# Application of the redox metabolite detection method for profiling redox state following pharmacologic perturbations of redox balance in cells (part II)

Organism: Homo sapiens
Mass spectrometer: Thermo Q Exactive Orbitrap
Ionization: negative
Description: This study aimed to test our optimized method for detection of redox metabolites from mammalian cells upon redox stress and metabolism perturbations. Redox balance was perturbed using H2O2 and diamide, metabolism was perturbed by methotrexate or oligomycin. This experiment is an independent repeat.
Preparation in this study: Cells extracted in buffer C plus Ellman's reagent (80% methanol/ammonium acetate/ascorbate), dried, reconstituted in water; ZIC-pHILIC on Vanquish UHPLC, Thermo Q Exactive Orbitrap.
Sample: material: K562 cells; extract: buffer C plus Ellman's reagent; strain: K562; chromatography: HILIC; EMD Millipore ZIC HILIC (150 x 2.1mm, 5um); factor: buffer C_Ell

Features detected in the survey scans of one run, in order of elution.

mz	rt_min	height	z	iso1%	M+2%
617.155	11.88	9.0e4	-	-	-
100.988	11.88	8.8e4	-	-	-
177.029	11.88	6.4e4	-	-	-
610.060	11.88	6.1e4	-	-	-
265.020	11.91	2.7e5	-	-	-
293.534	11.91	1.6e5	2	26	-
110.970	11.91	1.2e5	-	-	-
112.988	11.91	1.1e5	-	-	-
122.968	11.91	8.0e4	-	-	-
210.973	11.91	6.3e4	-	-	-
328.906	11.91	5.9e4	-	-	-
143.108	11.95	7.1e5	-	-	-
186.965	11.95	1.8e5	-	-	-
273.002	11.95	1.8e5	-	-	-
208.947	11.95	1.4e5	-	-	-
281.015	11.95	8.4e4	-	-	-
427.054	11.95	6.4e4	-	-	-
297.000	11.95	6.1e4	-	-	-
275.018	11.99	1.0e6	1	8	3
261.073	11.99	2.9e5	-	-	-
504.945	11.99	2.7e5	-	-	-
264.943	11.99	2.3e5	-	-	-
247.057	11.99	1.6e5	1	13	-
370.970	11.99	9.9e4	-	-	-
618.888	11.99	7.8e4	-	-	-
229.047	11.99	6.8e4	-	-	-
526.927	11.99	6.1e4	-	-	-
594.928	11.99	5.6e4	-	-	-
243.018	12.01	6.5e4	-	-	-
78.959	12.02	5.8e5	-	-	-
372.985	12.02	5.0e5	1	7	-
272.992	12.02	4.6e5	1	8	-
306.998	12.02	3.3e5	-	-	-
194.937	12.02	3.2e5	-	-	-
282.953	12.02	3.1e5	-	-	-
520.908	12.02	3.0e5	1	11	-
304.982	12.02	2.5e5	-	-	-
493.947	12.02	2.3e5	2	55	-
624.896	12.02	1.7e5	1	13	-
492.933	12.02	1.4e5	-	-	-
496.989	12.02	1.1e5	-	-	-
151.040	12.02	9.5e4	-	-	-
158.127	12.02	8.3e4	-	-	-
501.935	12.02	8.1e4	2	41	-
526.911	12.02	7.0e4	-	-	-
542.929	12.02	7.0e4	-	-	-
302.967	12.02	5.6e4	-	-	-
602.913	12.06	6.7e5	-	-	-
118.942	12.06	4.9e5	-	-	-
323.029	12.06	4.3e5	1	13	-
268.997	12.06	2.0e5	-	-	-
392.904	12.06	1.6e5	1	19	15
204.999	12.06	1.4e5	-	-	-
522.942	12.06	7.8e4	-	-	-
155.108	12.06	6.1e4	-	-	-
618.878	12.08	1.9e5	1	14	4
252.960	12.08	1.4e5	-	-	-
88.988	12.10	7.4e5	-	-	-
290.968	12.10	5.4e5	1	5	-
966.937	12.10	3.0e5	-	-	-
988.914	12.10	1.5e5	1	40	-
111.020	12.10	1.5e5	-	-	-
174.938	12.10	1.2e5	-	-	-
359.990	12.10	1.2e5	-	-	-
158.925	12.10	1.1e5	-	-	-
200.994	12.10	9.7e4	-	-	-
604.897	12.10	8.0e4	-	-	-
143.072	12.10	7.5e4	-	-	-
256.236	12.10	7.5e4	-	-	-
211.002	12.10	7.4e4	-	-	-
96.956	12.10	5.9e4	-	-	-
300.946	12.10	5.4e4	-	-	-
388.936	12.12	1.2e5	-	-	-
138.971	12.13	6.9e5	-	-	-
195.927	12.13	3.7e5	-	-	-
176.917	12.13	3.7e5	-	-	-
442.018	12.13	3.1e5	-	-	-
336.859	12.13	2.9e5	-	-	-
98.964	12.13	2.7e5	-	-	-
97.960	12.13	2.0e5	-	-	-
580.930	12.13	1.9e5	-	-	-
700.881	12.13	1.7e5	-	-	-
722.865	12.13	1.5e5	-	-	-
218.905	12.13	1.4e5	-	-	-
152.918	12.13	1.3e5	-	-	-
716.848	12.13	1.2e5	-	-	-
157.087	12.13	6.7e4	-	-	-
136.940	12.13	6.1e4	-	-	-
338.855	12.13	5.9e4	-	-	-
308.979	12.13	5.8e4	-	-	-
603.915	12.15	9.1e4	-	-	-
85.030	12.17	5.2e5	-	-	-
89.025	12.17	5.1e5	-	-	-
96.957	12.17	1.6e5	-	-	-
96.963	12.17	1.6e5	-	-	-
330.843	12.17	1.4e5	-	-	-
314.865	12.17	6.5e4	-	-	-
232.884	12.17	6.2e4	-	-	-
556.908	12.19	1.1e5	-	-	-
314.877	12.19	7.2e4	-	-	-
436.957	12.20	3.1e5	-	-	-
415.956	12.20	2.8e5	1	9	-
186.005	12.20	2.6e5	-	-	-
212.989	12.20	1.4e5	-	-	-
142.015	12.20	1.4e5	-	-	-
288.987	12.22	6.9e5	1	8	-
339.993	12.24	2.5e5	-	-	-
458.938	12.24	2.1e5	-	-	-
191.010	12.24	2.0e5	-	-	-
168.991	12.24	1.8e5	-	-	-
216.919	12.24	1.5e5	-	-	-
74.991	12.24	1.1e5	-	-	-
391.033	12.24	8.3e4	-	-	-
112.988	12.24	7.8e4	-	-	-
310.969	12.26	1.9e5	-	-	-
124.017	12.28	3.0e5	-	-	-
125.025	12.28	1.8e5	-	-	-
123.009	12.28	9.2e4	-	-	-
409.044	12.28	7.7e4	-	-	-
463.005	12.28	6.4e4	-	-	-
231.000	12.28	6.0e4	-	-	-
205.036	12.28	5.7e4	-	-	-
216.981	12.31	9.1e5	1	9	-
91.022	12.31	8.4e5	-	-	-
504.946	12.31	2.3e5	-	-	-
579.946	12.31	9.6e4	-	-	-
406.993	12.31	9.3e4	-	-	-
365.037	12.31	5.6e4	-	-	-
301.532	12.33	1.8e5	2	26	-
425.004	12.33	5.5e4	-	-	-
198.986	12.35	1.8e5	-	-	-
207.015	12.35	1.2e5	-	-	-
340.994	12.35	1.0e5	-	-	-
626.055	12.35	8.9e4	1	19	-
493.454	12.35	7.7e4	-	-	-
251.470	12.39	5.2e5	2	22	-
294.994	12.39	1.2e5	-	-	-
163.025	12.39	1.0e5	-	-	-
110.025	12.39	9.7e4	-	-	-
260.475	12.39	8.2e4	-	-	-
521.958	12.39	5.8e4	-	-	-
122.025	12.39	5.7e4	-	-	-
335.017	12.39	5.5e4	-	-	-
537.935	12.41	1.1e5	1	18	-
503.961	12.42	2.8e5	-	-	-
252.469	12.42	8.7e4	-	-	-
402.012	12.44	4.4e5	1	10	-
402.046	12.44	7.3e4	-	-	-
525.943	12.44	7.3e4	-	-	-
503.946	12.46	3.3e5	-	-	-
369.000	12.46	2.4e5	-	-	-
601.936	12.46	1.7e5	-	-	-
304.079	12.48	1.7e5	-	-	-
122.991	12.50	3.5e5	1	10	-
131.083	12.50	2.5e5	-	-	-
118.952	12.50	8.6e4	-	-	-
505.947	12.50	7.1e4	-	-	-
251.042	12.50	6.2e4	-	-	-
360.971	12.53	2.9e5	-	-	-
112.052	12.53	2.1e5	-	-	-
286.920	12.53	1.8e5	1	17	41
176.936	12.53	1.1e5	-	-	-
623.920	12.53	7.1e4	-	-	-
617.904	12.53	6.0e4	-	-	-
224.916	12.53	5.7e4	-	-	-
174.947	12.53	5.5e4	-	-	-
84.009	12.57	1.1e5	-	-	-
220.147	12.57	6.3e4	-	-	-
247.010	12.57	6.0e4	-	-	-
422.088	12.59	2.6e5	1	17	-
244.997	12.60	1.3e5	-	-	-
310.979	12.60	1.0e5	-	-	-
527.972	12.60	6.0e4	-	-	-
224.083	12.60	5.6e4	-	-	-
121.030	12.64	9.2e5	-	-	-
241.218	12.64	9.9e4	-	-	-
314.906	12.64	7.3e4	-	-	-
245.039	12.64	5.8e4	-	-	-
399.011	12.66	7.6e4	-	-	-
458.903	12.68	9.0e5	1	19	-
129.019	12.68	8.8e5	-	-	-
200.994	12.68	3.2e5	-	-	-
154.003	12.68	2.1e5	-	-	-
239.140	12.68	1.0e5	-	-	-
220.147	12.68	8.7e4	-	-	-
281.969	12.68	6.4e4	-	-	-
317.946	12.71	8.2e5	1	14	-
198.061	12.71	5.3e5	-	-	-
197.971	12.71	4.2e5	-	-	-
168.984	12.71	2.7e5	-	-	-
80.965	12.71	2.5e5	-	-	-
93.035	12.71	2.0e5	-	-	-
419.967	12.71	1.9e5	-	-	-
339.928	12.71	1.7e5	-	-	-
395.969	12.71	1.4e5	-	-	-
317.937	12.71	1.3e5	-	-	-
415.923	12.71	1.2e5	-	-	-
250.145	12.71	1.2e5	-	-	-
332.961	12.71	8.8e4	-	-	-
135.986	12.75	5.7e5	-	-	-
136.994	12.75	5.6e5	-	-	-
169.992	12.75	5.1e5	-	-	-
73.030	12.75	4.5e5	-	-	-
259.961	12.75	3.9e5	-	-	-
98.490	12.75	3.8e5	-	-	-
138.986	12.75	2.6e5	-	-	-
633.923	12.75	1.6e5	1	4	-
420.958	12.75	1.6e5	1	6	-
367.053	12.75	1.4e5	-	-	-
434.928	12.75	1.2e5	-	-	-
251.962	12.75	1.1e5	-	-	-
94.993	12.75	1.1e5	-	-	-
581.949	12.75	1.1e5	-	-	-
411.997	12.75	1.1e5	1	9	-
658.883	12.75	9.8e4	-	-	-
409.076	12.75	8.5e4	-	-	-
107.991	12.78	8.0e5	-	-	-
198.062	12.78	5.4e5	-	-	-
460.901	12.78	4.9e5	-	-	-
125.002	12.78	3.8e5	-	-	-
125.995	12.78	3.0e5	-	-	-
167.989	12.78	2.5e5	-	-	-
437.905	12.78	1.2e5	-	-	-
336.888	12.78	1.2e5	-	-	-
306.986	12.78	1.0e5	-	-	-
527.972	12.78	9.7e4	-	-	-
297.154	12.78	9.6e4	-	-	-
440.945	12.80	2.0e5	1	8	-
143.108	12.82	7.3e5	-	-	-
198.003	12.82	5.7e5	-	-	-
154.997	12.82	3.2e5	-	-	-
227.202	12.82	2.0e5	-	-	-
253.944	12.82	1.9e5	-	-	-
538.922	12.82	1.8e5	-	-	-
110.000	12.82	1.6e5	-	-	-
639.941	12.82	1.5e5	-	-	-
325.934	12.82	9.4e4	-	-	-
257.966	12.82	9.2e4	-	-	-
505.934	12.82	7.9e4	-	-	-
256.236	12.82	7.8e4	-	-	-
226.018	12.84	1.5e5	-	-	-
197.911	12.86	3.3e5	-	-	-
458.948	12.86	1.3e5	-	-	-
220.972	12.86	1.2e5	-	-	-
293.937	12.86	1.1e5	-	-	-
289.010	12.86	8.4e4	-	-	-
396.001	12.86	6.5e4	-	-	-
399.012	12.86	6.3e4	-	-	-
227.128	12.86	5.9e4	-	-	-
304.061	12.86	5.7e4	-	-	-
401.902	12.86	5.5e4	-	-	-
337.042	12.89	2.2e5	1	4	-
504.931	12.89	1.7e5	-	-	-
198.018	12.89	1.4e5	-	-	-
171.103	12.89	1.3e5	-	-	-
176.936	12.89	8.8e4	-	-	-
392.048	12.89	8.0e4	-	-	-
461.904	12.89	7.4e4	-	-	-
294.179	12.89	7.1e4	-	-	-
388.945	12.89	5.5e4	-	-	-
402.996	12.93	2.0e5	-	-	-
112.052	12.93	2.0e5	-	-	-
698.991	12.93	1.7e5	-	-	-
323.029	12.93	7.9e4	-	-	-
288.918	12.93	7.5e4	-	-	-
221.964	12.93	6.9e4	-	-	-
601.011	12.97	5.2e5	1	13	3
622.995	12.97	1.7e5	-	-	-
84.009	12.97	1.5e5	-	-	-
185.112	12.97	1.2e5	-	-	-
113.025	12.97	1.0e5	-	-	-
306.986	12.97	8.8e4	-	-	-
161.046	12.97	8.6e4	-	-	-
143.072	12.97	7.7e4	-	-	-
172.025	13.00	3.8e5	-	-	-
135.971	13.00	1.6e5	-	-	-
720.971	13.00	1.1e5	-	-	-
112.988	13.00	8.3e4	-	-	-
118.005	13.00	7.5e4	-	-	-
503.981	13.00	6.5e4	1	12	-
290.968	13.00	6.3e4	-	-	-
561.492	13.00	6.1e4	-	-	-
168.013	13.04	6.4e4	-	-	-
116.983	13.07	6.7e5	-	-	-
543.952	13.07	4.6e5	-	-	-
125.025	13.07	2.4e5	-	-	-
169.015	13.07	6.5e4	-	-	-
572.487	13.07	6.1e4	-	-	-
362.052	13.07	5.8e4	-	-	-
559.932	13.09	1.6e5	-	-	-
442.018	13.11	2.4e5	-	-	-
543.968	13.11	2.0e5	1	15	-
386.034	13.11	1.2e5	1	12	-
641.945	13.11	9.6e4	-	-	-
565.951	13.11	6.7e4	-	-	-
141.020	13.11	6.2e4	-	-	-
361.042	13.15	4.1e5	1	10	-
544.953	13.15	1.2e5	-	-	-
240.054	13.15	1.0e5	-	-	-
545.951	13.15	9.9e4	-	-	-
177.092	13.15	8.5e4	-	-	-
581.914	13.15	8.4e4	-	-	-
143.035	13.15	6.5e4	-	-	-
663.926	13.15	6.0e4	-	-	-
149.028	13.15	5.7e4	-	-	-
271.473	13.18	2.2e5	-	-	-
194.947	13.18	1.0e5	-	-	-
349.042	13.18	1.0e5	1	16	-
565.935	13.20	6.8e4	-	-	-
356.027	13.22	1.4e5	-	-	-
312.037	13.22	1.4e5	1	18	-
174.947	13.22	6.6e4	-	-	-
260.893	13.24	6.8e4	-	-	-
192.920	13.26	7.6e4	-	-	-
152.927	13.26	6.6e4	-	-	-
220.900	13.26	6.6e4	-	-	-
199.008	13.26	6.4e4	-	-	-
264.909	13.26	6.2e4	-	-	-
189.004	13.29	7.6e5	1	8	-
166.055	13.29	3.4e5	-	-	-
118.952	13.29	1.4e5	-	-	-
222.915	13.29	8.3e4	-	-	-
112.988	13.29	7.4e4	-	-	-
135.045	13.29	6.1e4	-	-	-
198.004	13.33	8.5e5	-	-	-
122.968	13.33	1.8e5	-	-	-
224.916	13.33	1.3e5	-	-	-
81.046	13.33	1.0e5	-	-	-
295.886	13.35	8.5e4	-	-	-
228.932	13.37	9.1e4	-	-	-
297.883	13.37	6.4e4	-	-	-
153.067	13.40	1.7e5	-	-	-
134.047	13.40	1.4e5	-	-	-
88.004	13.40	9.9e4	-	-	-
118.051	13.44	6.5e4	-	-	-
198.918	13.48	5.9e4	-	-	-
347.026	13.51	4.0e5	1	13	-
87.009	13.51	2.4e5	-	-	-
166.023	13.51	2.0e5	-	-	-
313.186	13.51	1.8e5	1	19	-
187.966	13.51	1.8e5	-	-	-
185.091	13.51	1.4e5	-	-	-
112.988	13.51	8.6e4	-	-	-
143.976	13.51	7.3e4	-	-	-
223.088	13.51	6.4e4	-	-	-
142.999	13.51	5.9e4	-	-	-
291.055	13.53	7.0e4	-	-	-
121.030	13.55	9.9e5	-	-	-
91.022	13.55	9.6e5	1	3	-
147.030	13.55	5.2e5	-	-	-
89.024	13.55	4.0e5	-	-	-
265.057	13.55	3.3e5	-	-	-
133.014	13.55	1.1e5	-	-	-
287.039	13.55	1.1e5	-	-	-
219.067	13.55	8.0e4	-	-	-
129.056	13.55	7.9e4	-	-	-
385.017	13.55	7.3e4	-	-	-
153.113	13.55	7.3e4	-	-	-
163.025	13.55	6.1e4	-	-	-
342.045	13.58	7.3e5	1	14	-
364.027	13.58	2.2e5	1	19	-
159.528	13.58	1.6e5	-	-	-
462.005	13.58	1.5e5	1	12	-
216.052	13.58	1.4e5	-	-	-
110.025	13.58	1.1e5	-	-	-
146.046	13.58	8.6e4	-	-	-
483.986	13.58	8.2e4	-	-	-
327.032	13.58	7.5e4	-	-	-
251.063	13.58	5.9e4	-	-	-
136.965	13.58	5.9e4	-	-	-
240.052	13.60	3.7e5	1	11	-
663.117	13.60	6.2e4	1	31	-
229.959	13.62	2.1e5	1	7	10
440.022	13.62	1.8e5	1	16	-
112.988	13.62	6.8e4	-	-	-
358.010	13.62	5.9e4	-	-	-
386.009	13.66	7.1e4	1	16	-
78.959	13.69	1.7e5	-	-	-
285.038	13.69	7.2e4	-	-	-
127.004	13.73	1.5e5	-	-	-
89.025	13.77	3.9e5	-	-	-
73.030	13.77	3.8e5	-	-	-
154.999	13.77	5.8e4	-	-	-
91.022	13.80	9.3e5	-	-	-
156.943	13.80	1.5e5	-	-	-
188.940	13.80	1.4e5	-	-	-
158.944	13.80	1.4e5	-	-	-
162.960	13.80	6.3e4	-	-	-
264.952	13.84	6.8e4	-	-	-
516.968	13.86	5.8e4	-	-	-
341.193	13.90	6.5e4	-	-	-
315.046	13.91	1.5e5	-	-	-
301.051	13.91	1.4e5	-	-	-
295.034	13.91	8.3e4	-	-	-
337.028	13.91	6.5e4	-	-	-
391.041	13.91	5.9e4	-	-	-
293.064	13.95	4.9e5	1	10	-
196.090	13.95	9.1e4	-	-	-
279.069	13.95	8.5e4	-	-	-
178.060	13.98	3.5e5	-	-	-
